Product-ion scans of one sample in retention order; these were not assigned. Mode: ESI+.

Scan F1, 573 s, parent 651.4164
peak 117.086 100
peak 305.147 66
peak 331.195 57
peak 363.185 60
peak 389.237 78
peak 447.277 66
peak 454.263 58
peak 483.284 75
peak 505.319 59
peak 570.342 68

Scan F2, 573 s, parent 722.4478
peak 87.041 4
peak 108.079 3
peak 115.071 4
peak 117.086 4
peak 133.080 6
peak 157.113 5
peak 490.281 3
peak 637.379 4
peak 697.399 3
peak 722.445 100

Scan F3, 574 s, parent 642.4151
peak 117.086 92
peak 151.078 57
peak 175.126 77
peak 377.199 51
peak 389.231 100
peak 447.276 90
peak 505.312 54
peak 563.353 52
peak 609.361 45
peak 621.387 57

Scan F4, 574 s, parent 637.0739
peak 115.070 59
peak 117.085 76
peak 133.079 76
peak 331.197 47
peak 389.233 59
peak 435.234 69
peak 447.273 100
peak 461.771 40
peak 490.292 98
peak 505.310 41

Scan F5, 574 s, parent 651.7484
peak 99.077 66
peak 115.070 56
peak 117.086 100
peak 157.114 75
peak 313.186 49
peak 380.229 75
peak 389.231 86
peak 425.246 57
peak 447.268 61
peak 479.262 54

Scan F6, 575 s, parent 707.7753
peak 89.056 3
peak 99.076 4
peak 117.086 4
peak 157.116 4
peak 175.125 3
peak 391.219 4
peak 433.255 3
peak 475.287 3
peak 681.415 3
peak 707.773 100

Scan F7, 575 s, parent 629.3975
peak 89.055 6
peak 99.076 7
peak 117.087 8
peak 175.127 6
peak 389.233 16
peak 447.273 8
peak 449.249 7
peak 563.352 8
peak 623.373 9
peak 629.393 100

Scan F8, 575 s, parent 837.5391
peak 115.070 3
peak 186.116 3
peak 389.234 3
peak 447.270 4
peak 505.312 4
peak 563.352 4
peak 679.425 3
peak 723.452 3
peak 785.820 4
peak 837.539 100

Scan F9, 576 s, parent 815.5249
peak 117.086 7
peak 175.124 6
peak 186.114 4
peak 389.233 5
peak 447.275 9
peak 505.314 7
peak 563.350 5
peak 621.394 5
peak 679.430 5
peak 815.524 100

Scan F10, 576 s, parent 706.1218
peak 87.040 35
peak 99.076 54
peak 115.072 49
peak 117.086 100
peak 173.093 33
peak 175.126 63
peak 447.272 32
peak 475.288 34
peak 505.311 47
peak 579.346 34

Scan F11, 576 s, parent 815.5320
peak 115.072 3
peak 117.088 5
peak 175.129 3
peak 389.237 5
peak 447.277 4
peak 505.315 5
peak 563.358 4
peak 621.398 3
peak 679.442 4
peak 815.533 100

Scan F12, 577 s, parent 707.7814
peak 115.072 4
peak 117.087 7
peak 175.127 4
peak 233.166 5
peak 389.238 5
peak 447.275 7
peak 488.298 4
peak 498.285 4
peak 621.399 4
peak 707.779 100

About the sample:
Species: Mus musculus
Acquired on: maXis
Treatment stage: Post-treatment
Time: day after treatment: d13
Method: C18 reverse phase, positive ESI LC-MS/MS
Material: feces
Treatment: drinking water only (control)
Keywords: Metabolomics
MassIVE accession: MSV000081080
